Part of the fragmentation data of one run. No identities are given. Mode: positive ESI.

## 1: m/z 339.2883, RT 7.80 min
{111.1205, 4};{123.1199, 4};{189.0097, 2};{203.1918, 3};{209.0804, 5};{252.0907, 3};{279.2312, 3};{293.0172, 3};{321.2639, 2};{321.3216, 5};{337.1041, 27};{337.1959, 2};{337.2369, 3};{339.2861, 100}

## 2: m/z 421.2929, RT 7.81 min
{99.0755, 9};{128.0790, 12};{155.1411, 10};{271.1209, 8};{358.1997, 10};{362.3129, 8};{363.1779, 11};{379.1911, 9};{405.3772, 8};{406.3549, 14};{419.2747, 20};{419.3032, 14};{419.3734, 10};{421.2885, 100}

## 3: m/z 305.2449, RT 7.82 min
{139.0757, 12};{162.0664, 10};{177.1377, 18};{184.0652, 10};{189.1631, 11};{243.2243, 12};{247.1291, 12};{247.1590, 18};{249.0782, 10};{249.1931, 12};{269.1727, 8};{305.2429, 100}

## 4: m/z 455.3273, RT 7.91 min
{81.0312, 29};{115.1126, 84};{116.1166, 13};{117.0911, 63};{173.1543, 100};{174.1581, 12};{175.1335, 26};{231.1936, 22};{233.1763, 30};{289.2349, 20};{291.2166, 11};{311.2233, 9};{349.2633, 7};{371.2361, 7}

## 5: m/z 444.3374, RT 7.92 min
{99.0850, 6};{101.0955, 11};{115.0759, 11};{115.1115, 56};{117.0919, 100};{159.1362, 5};{173.1533, 60};{175.1334, 92};{176.1383, 17};{233.1749, 53};{234.1766, 8};{291.2170, 27};{349.2520, 9};{441.2596, 6}

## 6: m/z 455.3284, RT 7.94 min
{81.0315, 40};{115.1126, 83};{117.0919, 86};{173.1548, 100};{174.1594, 17};{175.1312, 42};{176.1385, 8};{185.1343, 11};{231.1971, 40};{233.1774, 28};{289.2421, 13};{291.2151, 15};{369.2626, 13};{388.2733, 9}

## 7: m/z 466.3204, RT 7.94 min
{86.1056, 3};{115.1133, 5};{117.0935, 7};{123.0378, 3};{153.0536, 2};{173.1563, 10};{231.1979, 4};{241.1945, 3};{250.2140, 3};{273.1684, 4};{351.2670, 3};{445.3645, 3};{447.2848, 3};{466.3217, 100}

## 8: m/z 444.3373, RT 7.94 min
{115.1121, 48};{117.0911, 100};{118.0960, 11};{173.1212, 11};{173.1550, 23};{175.1337, 59};{176.1358, 5};{233.1752, 34};{234.1773, 6};{251.1919, 6};{291.2222, 8};{407.3064, 5};{441.2619, 11};{442.2607, 47}

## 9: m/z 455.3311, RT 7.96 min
{115.1123, 85};{117.0920, 87};{151.0997, 12};{173.1539, 100};{174.1583, 26};{175.1336, 39};{231.1984, 26};{233.1745, 14};{347.2810, 13};{369.2599, 20};{375.3436, 25};{407.2992, 14};{429.2766, 16};{455.3340, 66}

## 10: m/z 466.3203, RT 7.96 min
{173.1479, 26};{174.1565, 31};{175.1141, 20};{175.1446, 23};{177.0939, 19};{188.1457, 19};{194.1335, 21};{209.1195, 22};{213.1696, 36};{215.1253, 20};{249.1833, 21};{253.1531, 33};{464.3458, 24};{466.3187, 100}

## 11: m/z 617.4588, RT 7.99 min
{125.0239, 3};{157.1291, 3};{269.2239, 2};{295.1126, 2};{317.1759, 3};{325.2322, 2};{357.1574, 2};{372.2274, 2};{431.2601, 2};{459.3401, 2};{541.3990, 2};{615.4151, 4};{615.4819, 2};{617.4594, 100}

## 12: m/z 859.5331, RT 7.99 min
{225.1065, 18};{249.1513, 19};{288.1273, 16};{335.1933, 27};{359.2607, 17};{428.4429, 18};{429.2644, 34};{441.2593, 100};{455.3134, 16};{465.3622, 19};{489.3173, 19};{499.2761, 16};{857.5760, 25};{859.5300, 16}

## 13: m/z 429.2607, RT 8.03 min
{121.9716, 5};{127.1506, 7};{154.1733, 8};{203.1740, 5};{206.0934, 5};{213.1455, 4};{233.0209, 4};{233.0753, 4};{265.1734, 4};{369.1650, 5};{377.2453, 5};{427.2789, 4};{427.3397, 14};{429.2637, 100}

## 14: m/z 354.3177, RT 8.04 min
{113.0747, 12};{121.0652, 12};{125.0251, 17};{131.0898, 19};{166.1261, 13};{201.0308, 10};{219.1685, 10};{251.0925, 16};{271.2345, 10};{307.2751, 16};{313.2950, 34};{321.1425, 17};{331.2970, 30};{354.3171, 100}

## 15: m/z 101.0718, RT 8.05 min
{100.0796, 28};{101.0701, 100}

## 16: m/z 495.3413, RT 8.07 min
{81.0299, 6};{115.1109, 15};{116.1141, 6};{147.1123, 10};{173.1553, 13};{175.1295, 6};{265.2858, 8};{273.1835, 6};{369.2585, 6};{381.2761, 11};{440.3421, 7};{441.3015, 7};{493.3455, 8};{495.3440, 100}

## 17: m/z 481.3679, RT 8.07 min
{101.0982, 25};{115.1134, 56};{117.0912, 100};{173.1558, 100};{175.1312, 87};{197.0756, 24};{213.1086, 24};{231.1987, 37};{233.1749, 52};{249.2030, 23};{289.2452, 27};{349.2555, 34};{479.2228, 26};{481.3653, 52}

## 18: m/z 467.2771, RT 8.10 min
{175.0180, 10};{176.1492, 8};{213.1563, 9};{221.1930, 7};{247.1698, 8};{251.1351, 8};{257.2321, 8};{265.1942, 10};{294.2907, 8};{451.3629, 12};{465.2480, 11};{465.2821, 12};{465.3480, 11};{467.2752, 100}

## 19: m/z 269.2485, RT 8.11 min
{93.0725, 10};{95.0887, 13};{97.1056, 12};{135.1232, 21};{139.1111, 16};{149.1366, 13};{167.1444, 14};{205.1940, 44};{219.2122, 18};{223.2058, 32};{237.2178, 19};{237.2388, 11};{267.1556, 11};{269.2509, 100}

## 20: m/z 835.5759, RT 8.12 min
{177.1253, 1};{211.1416, 1};{311.2930, 2};{312.3051, 3};{313.3001, 1};{341.1238, 1};{353.2360, 1};{403.2419, 1};{419.3246, 1};{420.3152, 1};{441.2856, 1};{676.9851, 1};{833.6252, 1};{835.5743, 100}

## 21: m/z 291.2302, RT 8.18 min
{107.0656, 79};{115.0760, 94};{118.9681, 65};{205.1924, 100};{274.2196, 49}

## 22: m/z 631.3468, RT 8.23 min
{183.1427, 4};{185.1559, 3};{281.0509, 3};{288.0085, 3};{300.0685, 3};{342.2043, 3};{355.0616, 5};{371.1064, 3};{446.1153, 3};{511.3930, 5};{512.4031, 3};{629.4127, 5};{629.4593, 6};{631.3445, 100}

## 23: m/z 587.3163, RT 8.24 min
{87.0443, 4};{230.1029, 4};{233.1760, 4};{269.0662, 5};{298.2883, 4};{307.1916, 7};{337.0955, 4};{343.1674, 4};{449.3251, 4};{507.4317, 6};{529.4000, 4};{571.2715, 6};{585.3727, 5};{587.3195, 100}

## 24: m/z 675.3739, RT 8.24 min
{117.0896, 7};{175.1302, 10};{176.1279, 3};{233.1770, 4};{284.1168, 3};{291.1184, 3};{343.1266, 3};{436.3402, 3};{465.3622, 4};{555.4222, 9};{588.3318, 3};{672.4498, 3};{673.4703, 6};{675.3702, 100}

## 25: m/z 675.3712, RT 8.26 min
{89.0657, 3};{117.0917, 5};{211.1401, 3};{337.1196, 3};{349.1643, 2};{417.2914, 2};{438.3354, 2};{555.4325, 10};{556.4244, 3};{641.2075, 2};{672.5028, 2};{673.4631, 7};{673.5147, 3};{675.3690, 100}

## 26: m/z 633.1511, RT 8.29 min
{109.0278, 12};{111.1172, 16};{117.0938, 18};{175.1367, 14};{279.1791, 12};{285.2466, 12};{372.1043, 12};{511.3990, 12};{551.4532, 15};{630.4184, 12};{631.3438, 100};{631.4393, 31};{631.4652, 35};{633.1450, 64}

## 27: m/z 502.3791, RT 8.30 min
{99.0796, 6};{101.0978, 13};{115.0760, 10};{115.1124, 55};{116.1164, 8};{117.0919, 100};{173.1535, 49};{175.1334, 80};{176.1368, 9};{233.1756, 41};{234.1790, 7};{291.2169, 16};{292.2236, 9};{349.2567, 10}

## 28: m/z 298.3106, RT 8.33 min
{193.1210, 9};{194.0884, 14};{201.1557, 15};{229.2164, 38};{256.2640, 11};{257.1545, 10};{257.2462, 100};{259.2611, 8};{275.2656, 9};{279.1859, 12};{283.1935, 16};{298.3071, 69}

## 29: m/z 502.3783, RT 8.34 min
{101.0959, 8};{115.0771, 9};{115.1122, 55};{117.0918, 100};{118.0955, 6};{173.1537, 48};{174.1604, 6};{175.1331, 74};{176.1358, 9};{231.1938, 5};{233.1767, 39};{234.1791, 6};{291.2165, 15};{349.2596, 6}

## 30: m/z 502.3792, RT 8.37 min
{101.0978, 7};{115.0763, 9};{115.1127, 41};{116.1151, 5};{117.0919, 100};{118.0952, 5};{173.1538, 43};{174.1572, 5};{175.1337, 68};{176.1368, 7};{231.1936, 5};{233.1751, 43};{291.2184, 14};{349.2567, 8}

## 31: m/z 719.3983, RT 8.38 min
{115.0762, 6};{117.0870, 9};{200.1534, 6};{268.2334, 7};{271.1121, 5};{332.2349, 6};{487.3192, 5};{599.4432, 9};{628.4670, 6};{640.4938, 7};{661.4748, 6};{716.4835, 5};{717.4786, 6};{719.4005, 100}

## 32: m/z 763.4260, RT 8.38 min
{101.0745, 7};{115.0823, 5};{176.1355, 5};{233.0699, 5};{271.1896, 5};{347.1849, 5};{396.2927, 5};{421.2222, 6};{464.3387, 7};{505.3060, 6};{515.3333, 5};{643.4795, 8};{761.5248, 14};{763.4226, 100}

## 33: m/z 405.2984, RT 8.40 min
{95.0515, 13};{95.0855, 12};{133.0956, 11};{149.1353, 11};{184.0689, 16};{203.1048, 14};{253.1409, 10};{269.8566, 4};{391.2528, 2};{403.1693, 7};{403.2271, 8};{403.2916, 11};{405.2982, 100}

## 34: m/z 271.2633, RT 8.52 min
{83.0879, 12};{151.1447, 11};{165.0743, 10};{177.1677, 7};{181.1585, 17};{199.1703, 7};{219.2084, 9};{236.1763, 9};{243.2319, 67};{244.2343, 29};{254.8284, 7};{255.1710, 11};{261.2416, 11};{271.2667, 100}

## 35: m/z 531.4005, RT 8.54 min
{99.0790, 5};{101.0959, 6};{115.0759, 8};{115.1120, 62};{117.0910, 100};{118.0950, 7};{173.1542, 66};{174.1590, 8};{175.1330, 75};{176.1359, 8};{231.1979, 7};{233.1743, 43};{234.1782, 8};{291.2169, 16}

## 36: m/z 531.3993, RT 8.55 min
{115.0775, 12};{115.1121, 57};{116.1147, 6};{117.0914, 100};{118.0953, 8};{173.1539, 52};{174.1583, 6};{175.1326, 65};{176.1373, 6};{231.1955, 5};{233.1752, 44};{234.1791, 8};{291.2158, 15};{349.2578, 6}

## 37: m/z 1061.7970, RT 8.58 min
{115.1119, 23};{173.1541, 100};{174.1569, 8};{175.1362, 8};{191.1665, 12};{231.1954, 58};{249.2094, 18};{289.2362, 21};{290.2387, 7};{307.2491, 14};{347.2769, 9};{349.2564, 8};{405.3219, 8};{1061.7916, 11}

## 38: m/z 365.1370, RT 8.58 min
{89.0576, 6};{233.1484, 4};{234.1518, 4};{237.1545, 2};{243.1042, 6};{252.1385, 3};{265.1360, 5};{271.1976, 4};{305.1762, 8};{329.2397, 6};{363.1761, 17};{363.2167, 6};{365.1356, 100}

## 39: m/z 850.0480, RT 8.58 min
{173.1113, 4};{237.9503, 4};{248.9298, 5};{254.9691, 5};{348.9694, 5};{451.9789, 6};{675.9804, 13};{695.9902, 5};{807.9962, 100};{809.0120, 11};{846.6144, 6};{847.4917, 4};{847.5684, 5};{850.0400, 28}

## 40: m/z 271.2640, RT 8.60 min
{97.1031, 10};{103.0757, 12};{117.0904, 7};{163.1474, 5};{211.2083, 13};{224.1108, 7};{225.1200, 6};{232.9813, 8};{240.2283, 7};{243.2297, 15};{255.1555, 10};{271.2679, 100}

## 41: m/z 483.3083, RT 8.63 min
{151.1161, 2};{153.0914, 3};{207.1279, 2};{209.1198, 2};{221.9872, 2};{237.1092, 2};{253.2279, 2};{331.2368, 3};{335.3239, 2};{340.2901, 3};{480.4106, 3};{481.2871, 8};{481.3761, 3};{483.3075, 100}

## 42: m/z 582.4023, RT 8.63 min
{115.1121, 6};{117.0887, 3};{173.1520, 12};{214.1526, 2};{231.1978, 2};{233.1774, 2};{251.1877, 2};{289.2377, 2};{301.2162, 2};{371.2407, 1};{447.2861, 2};{579.9262, 6};{580.4211, 2};{582.4031, 100}

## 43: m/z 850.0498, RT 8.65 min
{183.1425, 7};{227.2013, 6};{246.9254, 6};{256.9762, 6};{291.2137, 7};{371.1033, 6};{401.1839, 6};{431.9524, 5};{531.3984, 5};{533.3751, 6};{543.9584, 7};{675.9918, 12};{808.0093, 100};{809.0100, 16}

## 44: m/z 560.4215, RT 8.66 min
{101.0963, 8};{115.0755, 8};{115.1121, 67};{117.0913, 100};{118.0961, 9};{173.1545, 70};{174.1578, 7};{175.1325, 86};{176.1367, 13};{231.1962, 8};{233.1767, 45};{234.1775, 8};{291.2182, 21};{349.2599, 7}

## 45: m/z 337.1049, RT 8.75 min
{95.0915, 4};{97.0999, 4};{114.0944, 8};{139.1121, 4};{277.1813, 3};{289.2408, 4};{291.1991, 4};{292.9845, 4};{296.1177, 5};{305.1879, 5};{311.1503, 3};{320.2435, 7};{335.1907, 8};{337.1053, 100}

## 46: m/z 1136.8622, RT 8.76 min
{87.0448, 7};{115.1119, 17};{116.1169, 6};{117.0911, 19};{173.1549, 59};{175.1288, 13};{231.1982, 21};{233.1635, 6};{311.1910, 5};{483.3670, 5};{505.3414, 7};{579.3118, 5};{1125.5869, 5};{1136.8696, 100}

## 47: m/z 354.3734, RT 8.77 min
{102.0970, 7};{167.1723, 4};{223.0924, 4};{229.1653, 3};{265.1031, 3};{268.3008, 2};{284.2951, 22};{285.2977, 6};{291.1137, 3};{313.3085, 3};{332.2167, 4};{337.3449, 3};{352.2218, 7};{354.3708, 100}

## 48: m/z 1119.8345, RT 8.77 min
{115.1114, 15};{117.0898, 23};{173.1542, 100};{174.1547, 21};{231.1960, 47};{232.1985, 10};{233.1754, 14};{247.1858, 19};{249.2087, 34};{289.2388, 40};{290.2421, 15};{307.2577, 11};{347.2812, 20};{1119.8339, 39}

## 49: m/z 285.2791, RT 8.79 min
{97.0977, 9};{117.0880, 9};{121.0872, 7};{167.1419, 10};{173.1592, 9};{174.0644, 9};{180.0758, 7};{181.0814, 9};{244.2661, 9};{257.2455, 85};{258.2450, 12};{275.2656, 11};{283.1597, 9};{285.2764, 100}

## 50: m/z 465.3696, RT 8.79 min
{85.1041, 18};{99.1192, 13};{121.0978, 16};{178.1178, 13};{193.1294, 19};{233.2212, 12};{237.1081, 14};{251.1865, 13};{261.1541, 14};{284.8090, 12};{319.2660, 13};{389.2384, 13};{447.4125, 14};{465.3653, 100}

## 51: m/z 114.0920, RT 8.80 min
{113.0742, 26};{114.0903, 100};{114.5488, 3}

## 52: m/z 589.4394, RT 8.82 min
{99.0817, 9};{115.0744, 22};{115.1124, 74};{116.1174, 14};{117.0916, 100};{157.1232, 13};{173.1538, 70};{175.1341, 88};{176.1373, 9};{231.1972, 15};{233.1735, 44};{291.2188, 17};{309.2312, 12};{587.4177, 10}

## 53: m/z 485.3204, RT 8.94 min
{125.0811, 35};{181.0853, 26};{205.0807, 20};{205.1388, 18};{219.1807, 24};{226.2277, 36};{256.2557, 32};{309.1736, 28};{320.3109, 17};{396.4256, 14};{410.1898, 19};{413.3330, 15};{483.2727, 100};{483.4081, 16}

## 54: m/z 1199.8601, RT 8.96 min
{222.8855, 7};{308.2105, 7};{358.0031, 14};{420.1778, 5};{437.1848, 10};{448.3257, 10};{1091.0128, 9};{1115.7625, 3};{1196.9133, 6};{1199.8679, 100}

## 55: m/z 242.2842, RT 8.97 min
{111.0495, 10};{173.9749, 11};{206.1997, 13};{225.1406, 12};{242.2824, 100}

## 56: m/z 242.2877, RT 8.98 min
{123.0866, 21};{143.1053, 11};{194.1255, 13};{201.1312, 5};{225.1188, 18};{225.1477, 8};{225.1777, 8};{242.2880, 100}

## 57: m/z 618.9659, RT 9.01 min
{101.0952, 9};{115.0758, 18};{115.1120, 70};{116.1165, 10};{117.0917, 100};{173.1536, 69};{174.1573, 8};{175.1335, 60};{176.1368, 11};{231.1969, 15};{233.1745, 38};{291.2168, 25};{349.2612, 8};{407.2989, 8}

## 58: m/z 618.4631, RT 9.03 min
{115.0749, 10};{115.1121, 65};{116.1158, 7};{117.0919, 100};{118.0954, 7};{173.1538, 85};{174.1592, 15};{175.1335, 72};{231.1971, 17};{233.1762, 51};{234.1789, 9};{291.2161, 28};{349.2615, 8};{407.3002, 7}

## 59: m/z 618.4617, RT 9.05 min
{101.0969, 10};{115.0761, 14};{115.1120, 76};{117.0916, 100};{118.0942, 8};{173.1541, 96};{174.1581, 12};{175.1334, 78};{176.1386, 8};{231.1956, 16};{233.1751, 50};{291.2167, 26};{349.2601, 10};{407.3001, 11}

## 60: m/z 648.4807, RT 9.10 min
{115.0739, 11};{115.1132, 43};{117.0908, 45};{173.1536, 100};{174.1587, 11};{175.1341, 59};{176.1359, 6};{231.1973, 19};{233.1761, 35};{234.1817, 5};{291.2166, 24};{349.2599, 11};{407.3055, 12};{465.3467, 8}

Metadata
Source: Homo sapiens
MS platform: maXis
Preparation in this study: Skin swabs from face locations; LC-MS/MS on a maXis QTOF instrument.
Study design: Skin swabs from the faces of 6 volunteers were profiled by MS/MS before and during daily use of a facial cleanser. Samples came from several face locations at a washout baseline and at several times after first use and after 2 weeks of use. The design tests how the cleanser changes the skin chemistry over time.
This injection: treatment: Colgate facial cleanser; time: day 1, 0 hours after first use; material: facial skin swab
Title: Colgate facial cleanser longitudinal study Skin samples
